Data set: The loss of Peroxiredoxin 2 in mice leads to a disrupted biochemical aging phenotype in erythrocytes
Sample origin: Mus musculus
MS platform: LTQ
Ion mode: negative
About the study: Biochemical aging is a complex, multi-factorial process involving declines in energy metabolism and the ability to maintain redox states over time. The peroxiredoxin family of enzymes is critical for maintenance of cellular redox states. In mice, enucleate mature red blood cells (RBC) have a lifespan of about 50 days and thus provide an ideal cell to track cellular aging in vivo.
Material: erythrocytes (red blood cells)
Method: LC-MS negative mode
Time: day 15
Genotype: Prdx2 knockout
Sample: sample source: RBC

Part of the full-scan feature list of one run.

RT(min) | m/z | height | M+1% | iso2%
4.52 | 348.8 | 1.0e3 | - | -
4.52 | 381.3 | 9.2e2 | - | -
4.53 | 314.3 | 2.0e3 | - | -
4.53 | 371.2 | 1.8e3 | - | -
4.53 | 258.4 | 1.1e3 | - | -
4.53 | 429.6 | 1.1e3 | - | -
4.53 | 432.2 | 1.7e3 | - | -
4.53 | 339.3 | 1.5e3 | - | -
4.53 | 474.4 | 1.1e3 | - | -
4.53 | 449.7 | 1.0e3 | - | -
4.53 | 354.8 | 9.8e2 | - | -
4.54 | 457.2 | 5.5e3 | 36 | 24
4.54 | 456.3 | 1.7e3 | - | -
4.54 | 506.9 | 1.5e3 | - | -
4.54 | 268.2 | 1.3e3 | - | -
4.54 | 351.6 | 1.3e3 | - | -
4.54 | 446.3 | 1.3e3 | - | -
4.54 | 636.8 | 1.0e3 | - | -
4.54 | 513.0 | 9.8e2 | - | -
4.55 | 502.3 | 2.2e3 | - | -
4.55 | 273.0 | 1.9e3 | - | -
4.55 | 585.4 | 1.2e3 | - | -
4.55 | 528.0 | 1.1e3 | - | -
4.55 | 522.7 | 1.1e3 | - | -
4.55 | 450.7 | 1.0e3 | - | -
4.55 | 287.3 | 9.9e2 | - | -
4.55 | 612.7 | 9.8e2 | - | -
4.56 | 417.2 | 1.8e3 | - | -
4.56 | 546.5 | 1.6e3 | 47 | -
4.56 | 356.1 | 1.4e3 | - | -
4.56 | 486.5 | 1.3e3 | - | -
4.56 | 435.4 | 1.1e3 | - | -
4.56 | 616.4 | 1.1e3 | - | -
4.56 | 480.6 | 1.1e3 | - | -
4.56 | 469.1 | 9.5e2 | - | -
4.56 | 544.8 | 9.2e2 | - | -
4.57 | 577.9 | 2.1e3 | - | -
4.57 | 296.6 | 1.6e3 | - | -
4.57 | 393.5 | 1.3e3 | - | -
4.57 | 442.6 | 1.3e3 | - | -
4.57 | 314.5 | 1.3e3 | - | -
4.57 | 476.0 | 1.1e3 | - | -
4.57 | 449.0 | 1.1e3 | - | -
4.57 | 337.0 | 1.1e3 | - | -
4.57 | 455.4 | 9.5e2 | - | -
4.57 | 350.0 | 9.1e2 | - | -
4.57 | 174.3 | 9.1e3 | - | -
4.57 | 545.9 | 2.0e3 | - | -
4.57 | 374.7 | 1.6e3 | - | -
4.57 | 242.2 | 1.5e3 | - | -
4.57 | 402.9 | 1.0e3 | - | -
4.58 | 362.4 | 1.2e3 | - | -
4.58 | 352.7 | 1.2e3 | - | -
4.58 | 491.3 | 1.2e3 | - | -
4.58 | 500.4 | 1.0e3 | - | -
4.58 | 498.6 | 9.9e2 | - | -
4.59 | 367.6 | 1.7e3 | - | -
4.59 | 327.1 | 1.7e3 | - | -
4.59 | 338.4 | 1.2e3 | - | -
4.60 | 239.1 | 3.3e3 | - | -
4.60 | 350.7 | 1.6e3 | - | -
4.60 | 555.6 | 1.2e3 | - | -
4.60 | 274.2 | 1.2e3 | - | -
4.60 | 526.4 | 1.0e3 | - | -
4.60 | 567.5 | 9.7e2 | - | -
4.60 | 717.0 | 9.1e2 | - | -
4.60 | 314.3 | 1.9e3 | - | -
4.60 | 476.4 | 1.9e3 | - | -
4.60 | 336.4 | 1.1e3 | - | -
4.60 | 359.5 | 9.6e2 | - | -
4.60 | 427.7 | 9.3e2 | - | -
4.61 | 343.3 | 1.5e3 | - | -
4.61 | 501.0 | 1.4e3 | - | -
4.61 | 673.3 | 1.4e3 | - | -
4.61 | 395.6 | 1.3e3 | - | -
4.61 | 545.3 | 1.2e3 | - | -
4.61 | 467.6 | 1.1e3 | - | -
4.61 | 539.8 | 1.1e3 | - | -
4.61 | 399.6 | 1.1e3 | - | -
4.61 | 445.2 | 1.0e3 | - | -
4.61 | 431.5 | 1.0e3 | - | -
4.61 | 586.1 | 9.7e2 | - | -
4.62 | 316.6 | 4.0e3 | - | -
4.62 | 262.2 | 2.8e3 | - | -
4.62 | 315.5 | 1.9e3 | - | -
4.62 | 447.3 | 1.6e3 | - | -
4.62 | 419.4 | 1.5e3 | - | -
4.62 | 432.6 | 1.1e3 | - | -
4.62 | 463.5 | 1.1e3 | - | -
4.62 | 501.5 | 1.1e3 | - | -
4.62 | 452.2 | 1.1e3 | - | -
4.62 | 524.7 | 1.1e3 | - | -
4.62 | 503.4 | 1.0e3 | - | -
4.63 | 417.9 | 3.4e3 | - | -
4.63 | 482.5 | 1.3e3 | - | -
4.63 | 341.4 | 1.2e3 | - | -
4.63 | 413.5 | 9.8e2 | - | -
4.63 | 356.7 | 4.3e3 | - | -
4.63 | 632.2 | 1.7e3 | - | -
4.63 | 406.5 | 1.5e3 | - | -
4.63 | 540.2 | 1.2e3 | - | -
4.63 | 476.8 | 1.1e3 | - | -
4.63 | 439.0 | 9.8e2 | - | -
4.63 | 542.5 | 9.8e2 | - | -
4.64 | 329.3 | 3.7e3 | - | -
4.64 | 369.8 | 1.2e3 | - | -
4.64 | 405.1 | 1.2e3 | - | -
4.64 | 512.1 | 1.1e3 | - | -
4.65 | 246.2 | 2.3e3 | - | -
4.65 | 327.4 | 2.0e3 | - | -
4.65 | 321.4 | 1.5e3 | - | -
4.65 | 378.3 | 1.4e3 | - | -
4.65 | 492.6 | 1.4e3 | - | -
4.65 | 280.4 | 1.3e3 | - | -
4.65 | 504.4 | 1.1e3 | - | -
4.65 | 534.5 | 9.3e2 | - | -
4.65 | 578.4 | 9.0e2 | - | -
4.65 | 435.1 | 9.0e2 | - | -
4.66 | 376.9 | 6.4e3 | - | -
4.66 | 398.9 | 2.1e3 | 36 | -
4.66 | 586.4 | 2.0e3 | - | -
4.66 | 588.0 | 1.8e3 | - | -
4.66 | 566.2 | 1.5e3 | - | -
4.66 | 459.6 | 1.5e3 | - | -
4.66 | 523.6 | 1.4e3 | - | -
4.66 | 341.0 | 1.3e3 | - | -
4.66 | 388.4 | 1.2e3 | - | -
4.66 | 357.4 | 1.1e3 | - | -
4.66 | 764.3 | 1.0e3 | - | -
4.66 | 589.9 | 9.2e2 | - | -
4.66 | 510.3 | 9.1e2 | - | -
4.66 | 628.9 | 9.0e2 | - | -
4.66 | 266.4 | 7.5e3 | - | -
4.66 | 265.2 | 3.4e3 | - | -
4.66 | 504.8 | 1.8e3 | - | -
4.66 | 672.2 | 1.7e3 | - | -
4.66 | 204.1 | 1.6e3 | - | -
4.66 | 388.9 | 1.4e3 | - | -
4.66 | 428.7 | 1.3e3 | - | -
4.66 | 466.7 | 1.2e3 | - | -
4.66 | 408.5 | 1.2e3 | - | -
4.66 | 556.5 | 1.2e3 | - | -
4.66 | 461.5 | 1.1e3 | - | -
4.66 | 381.5 | 1.1e3 | - | -
4.66 | 468.0 | 1.1e3 | - | -
4.66 | 394.4 | 9.5e2 | - | -
4.67 | 421.0 | 1.4e3 | - | -
4.67 | 389.5 | 1.2e3 | - | -
4.67 | 584.6 | 9.8e2 | - | -
4.67 | 515.5 | 9.2e2 | - | -
4.67 | 609.4 | 9.1e2 | - | -
4.68 | 471.9 | 1.4e3 | - | -
4.68 | 354.2 | 1.3e3 | - | -
4.68 | 624.7 | 1.3e3 | - | -
4.68 | 542.8 | 1.2e3 | - | -
4.68 | 520.5 | 1.1e3 | - | -
4.69 | 355.1 | 1.9e3 | - | -
4.69 | 344.9 | 1.7e3 | - | -
4.69 | 356.0 | 1.5e3 | - | -
4.69 | 518.3 | 1.4e3 | - | -
4.69 | 451.7 | 1.4e3 | - | -
4.69 | 352.4 | 1.3e3 | - | -
4.69 | 302.8 | 1.3e3 | - | -
4.69 | 414.4 | 1.3e3 | - | -
4.69 | 560.3 | 1.2e3 | - | -
4.69 | 363.7 | 1.2e3 | - | -
4.69 | 533.3 | 1.0e3 | - | -
4.69 | 594.3 | 9.5e2 | - | -
4.69 | 430.6 | 9.1e2 | - | -
4.69 | 288.9 | 5.1e3 | 27 | -
4.69 | 273.0 | 2.7e3 | - | -
4.69 | 502.7 | 1.8e3 | - | -
4.69 | 669.9 | 1.7e3 | 55 | -
4.69 | 498.6 | 1.3e3 | - | -
4.69 | 407.1 | 1.2e3 | - | -
4.69 | 572.5 | 1.1e3 | - | -
4.69 | 291.2 | 1.1e3 | - | -
4.69 | 465.4 | 1.1e3 | - | -
4.69 | 478.6 | 1.1e3 | - | -
4.69 | 701.2 | 1.0e3 | - | -
4.69 | 691.2 | 1.0e3 | - | -
4.69 | 476.3 | 9.9e2 | - | -
4.69 | 591.9 | 9.7e2 | - | -
4.69 | 419.7 | 9.4e2 | - | -
4.70 | 523.7 | 2.1e3 | - | -
4.70 | 455.6 | 1.7e3 | - | -
4.70 | 327.4 | 1.6e3 | - | -
4.70 | 340.2 | 1.5e3 | - | -
4.70 | 369.3 | 1.1e3 | - | -
4.70 | 426.7 | 1.1e3 | - | -
4.71 | 378.9 | 1.8e3 | - | -
4.71 | 395.7 | 1.7e3 | - | -
4.71 | 329.7 | 1.6e3 | - | -
4.71 | 399.4 | 1.3e3 | - | -
4.71 | 398.3 | 1.3e3 | - | -
4.71 | 362.3 | 1.1e3 | - | -
4.71 | 450.7 | 1.0e3 | - | -
4.71 | 628.4 | 9.5e2 | - | -
4.71 | 537.0 | 9.0e2 | - | -
4.72 | 524.2 | 4.7e3 | 30 | -
